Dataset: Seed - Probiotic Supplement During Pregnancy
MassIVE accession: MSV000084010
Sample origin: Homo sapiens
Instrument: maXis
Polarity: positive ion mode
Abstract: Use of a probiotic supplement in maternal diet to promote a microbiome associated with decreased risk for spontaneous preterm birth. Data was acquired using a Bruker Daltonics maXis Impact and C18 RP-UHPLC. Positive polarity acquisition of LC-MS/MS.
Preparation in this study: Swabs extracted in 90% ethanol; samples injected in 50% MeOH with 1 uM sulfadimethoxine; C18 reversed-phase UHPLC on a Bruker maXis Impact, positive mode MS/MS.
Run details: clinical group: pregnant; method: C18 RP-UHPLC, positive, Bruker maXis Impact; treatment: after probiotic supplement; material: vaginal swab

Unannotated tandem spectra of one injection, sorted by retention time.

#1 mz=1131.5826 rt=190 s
244.1287 / 13 | 341.1801 / 27 | 342.1839 / 4 | 438.2342 / 100 | 439.2357 / 20 | 440.2381 / 6 | 750.3765 / 5 | 1075.5648 / 7 | 1076.0752 / 13 | 1076.5868 / 5 | 1077.0736 / 5

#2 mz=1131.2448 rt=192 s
126.0517 / 7 | 244.1277 / 12 | 257.1194 / 5 | 341.1801 / 32 | 342.1855 / 5 | 438.2343 / 100 | 439.2387 / 18 | 440.2423 / 5 | 606.3180 / 5 | 750.3784 / 5 | 1006.5281 / 5 | 1075.5714 / 12 | 1076.0771 / 10 | 1076.5773 / 6

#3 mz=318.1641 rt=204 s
105.0298 / 95 | 110.0695 / 100 | 120.0749 / 61 | 129.0968 / 64 | 149.0602 / 87 | 181.0499 / 78

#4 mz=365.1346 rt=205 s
137.0540 / 98 | 244.1008 / 77 | 277.0681 / 100 | 347.1768 / 97 | 349.1972 / 98

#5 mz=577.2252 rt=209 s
86.0935 / 5 | 110.0698 / 8 | 120.0805 / 3 | 129.1003 / 15 | 132.1034 / 3 | 155.0791 / 4 | 169.0972 / 4 | 173.1270 / 5 | 181.1317 / 3 | 217.1300 / 3 | 226.1159 / 3 | 226.1562 / 3 | 337.1039 / 6 | 577.2255 / 100

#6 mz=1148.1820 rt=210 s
159.0905 / 3 | 1133.4990 / 5 | 1133.8413 / 5 | 1134.1697 / 5 | 1136.1943 / 3 | 1136.5149 / 6 | 1137.1959 / 4 | 1141.8457 / 4 | 1142.1832 / 9 | 1142.2936 / 3 | 1142.5085 / 12 | 1142.8397 / 8 | 1143.1729 / 5 | 1148.1838 / 100

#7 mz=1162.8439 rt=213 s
219.0796 / 15 | 775.3600 / 18 | 841.9272 / 11 | 842.4301 / 16 | 842.9260 / 11 | 1147.8450 / 10 | 1148.1940 / 14 | 1148.5090 / 18 | 1148.8428 / 13 | 1149.1775 / 10 | 1156.5139 / 10 | 1156.8478 / 15 | 1157.4908 / 15 | 1162.8431 / 100

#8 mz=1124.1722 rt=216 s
1096.8473 / 5 | 1103.2029 / 5 | 1110.1576 / 10 | 1111.1508 / 5 | 1112.5514 / 7 | 1117.8466 / 5 | 1118.1610 / 11 | 1118.4888 / 10 | 1118.8153 / 7 | 1119.1699 / 7 | 1119.4871 / 8 | 1119.8378 / 5 | 1120.1685 / 6 | 1124.1716 / 100

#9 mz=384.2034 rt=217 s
382.2335 / 6 | 384.2029 / 100

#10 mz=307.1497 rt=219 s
289.1356 / 11 | 307.1524 / 100

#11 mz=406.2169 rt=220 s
89.0586 / 4 | 240.1109 / 3 | 391.2037 / 4 | 403.7119 / 5 | 406.2157 / 100

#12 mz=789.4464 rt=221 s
84.0813 / 5 | 86.0976 / 3 | 120.0803 / 3 | 129.1043 / 2 | 169.1324 / 3 | 199.1031 / 3 | 227.1058 / 2 | 231.1284 / 3 | 291.1562 / 3 | 357.2042 / 3 | 789.4464 / 100

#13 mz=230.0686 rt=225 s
77.0370 / 9 | 100.9891 / 6 | 105.0321 / 88 | 106.0357 / 12 | 145.0161 / 12 | 147.9812 / 15 | 149.0578 / 38 | 150.0620 / 7 | 160.9896 / 100 | 163.0242 / 7 | 165.9935 / 13 | 179.0006 / 70 | 197.0112 / 34 | 215.0207 / 13

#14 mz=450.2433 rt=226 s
86.0952 / 1 | 89.0580 / 3 | 133.0836 / 1 | 144.0771 / 2 | 159.0969 / 1 | 171.1145 / 2 | 233.0801 / 3 | 240.1088 / 1 | 267.0528 / 1 | 303.1041 / 1 | 447.2352 / 4 | 447.7411 / 2 | 448.2415 / 2 | 450.2428 / 100

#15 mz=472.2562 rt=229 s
86.0982 / 1 | 110.0707 / 1 | 133.0850 / 2 | 199.0918 / 1 | 233.0777 / 2 | 234.0765 / 1 | 261.1084 / 2 | 265.1369 / 1 | 284.1339 / 1 | 351.1369 / 1 | 451.2626 / 1 | 469.2494 / 4 | 470.2593 / 2 | 472.2560 / 100

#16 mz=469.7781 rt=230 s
132.0781 / 16 | 149.0589 / 17 | 243.1706 / 19 | 261.1081 / 59 | 337.1038 / 16 | 467.2577 / 100 | 468.2608 / 21

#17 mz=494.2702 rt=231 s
89.0565 / 1 | 133.0858 / 1 | 177.1120 / 1 | 321.1198 / 1 | 491.2584 / 3 | 491.7620 / 2 | 492.2730 / 1 | 494.2693 / 100

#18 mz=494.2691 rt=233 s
177.1083 / 3 | 355.0435 / 6 | 491.2505 / 6 | 492.2570 / 7 | 494.2690 / 100

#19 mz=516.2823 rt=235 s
70.0634 / 1 | 89.0583 / 1 | 110.0689 / 1 | 133.0810 / 1 | 136.0757 / 1 | 141.1003 / 1 | 177.1096 / 1 | 215.1344 / 1 | 233.0796 / 1 | 305.1357 / 2 | 513.2706 / 2 | 513.7802 / 2 | 514.2709 / 1 | 516.2825 / 100

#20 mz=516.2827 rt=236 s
86.0967 / 5 | 102.0540 / 5 | 110.0711 / 5 | 129.1005 / 8 | 133.0833 / 11 | 144.0769 / 5 | 266.1199 / 5 | 305.1346 / 7 | 514.2690 / 10 | 516.2828 / 100

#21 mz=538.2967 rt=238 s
89.0593 / 2 | 110.0700 / 1 | 129.0985 / 1 | 133.0863 / 1 | 143.1122 / 1 | 145.0620 / 1 | 166.0918 / 1 | 226.1496 / 1 | 535.2777 / 2 | 535.7847 / 1 | 538.2955 / 100

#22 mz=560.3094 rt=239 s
89.0585 / 1 | 129.1009 / 1 | 133.0841 / 1 | 144.0777 / 1 | 177.1111 / 2 | 221.1353 / 1 | 337.1015 / 1 | 389.2306 / 1 | 557.2990 / 1 | 557.8083 / 1 | 560.3084 / 100

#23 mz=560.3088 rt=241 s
86.0932 / 4 | 89.0598 / 10 | 102.0670 / 12 | 124.0772 / 5 | 129.1019 / 5 | 133.0838 / 17 | 144.0752 / 5 | 177.1082 / 9 | 178.1138 / 4 | 233.0793 / 5 | 387.2190 / 5 | 558.2971 / 9 | 558.3569 / 8 | 560.3089 / 100

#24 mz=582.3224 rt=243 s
84.0429 / 1 | 101.0704 / 1 | 110.0711 / 1 | 129.1004 / 2 | 133.0846 / 2 | 135.0019 / 1 | 136.0738 / 1 | 159.0925 / 1 | 177.1126 / 3 | 579.3130 / 3 | 579.8151 / 1 | 580.2735 / 1 | 580.3619 / 1 | 582.3235 / 100

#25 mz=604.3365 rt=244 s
70.0624 / 1 | 84.0810 / 1 | 86.0938 / 1 | 89.0588 / 2 | 120.0812 / 1 | 129.1004 / 2 | 133.0833 / 2 | 166.0895 / 1 | 177.1116 / 1 | 601.3203 / 1 | 601.8282 / 1 | 604.3360 / 100

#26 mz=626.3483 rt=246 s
540.0059 / 3 | 541.0058 / 7 | 622.0274 / 3 | 623.0324 / 63 | 624.0350 / 15 | 626.3482 / 100

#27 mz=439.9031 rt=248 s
109.0644 / 34 | 129.1036 / 36 | 233.0735 / 56 | 321.1201 / 30 | 437.2465 / 80 | 437.9023 / 100 | 438.2511 / 38 | 439.9025 / 89

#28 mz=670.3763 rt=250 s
129.1032 / 2 | 136.0768 / 1 | 141.0995 / 1 | 144.0758 / 1 | 166.0909 / 1 | 177.1228 / 1 | 427.2377 / 1 | 667.3698 / 2 | 667.8776 / 1 | 668.3678 / 1 | 670.3805 / 100

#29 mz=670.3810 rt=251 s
79.0517 / 3 | 80.0532 / 4 | 89.0609 / 8 | 120.0784 / 5 | 124.0782 / 3 | 129.1013 / 11 | 130.0640 / 4 | 133.0849 / 15 | 134.9988 / 3 | 159.0943 / 4 | 287.1722 / 4 | 622.0280 / 3 | 668.3636 / 4 | 670.3785 / 100

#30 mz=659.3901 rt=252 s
86.0952 / 7 | 129.1013 / 14 | 134.9992 / 8 | 142.9391 / 5 | 171.0770 / 6 | 181.0487 / 100 | 182.0494 / 7 | 185.1286 / 11 | 199.0609 / 8 | 325.0960 / 7 | 343.1043 / 14 | 479.2003 / 5 | 539.2153 / 10 | 599.1398 / 6
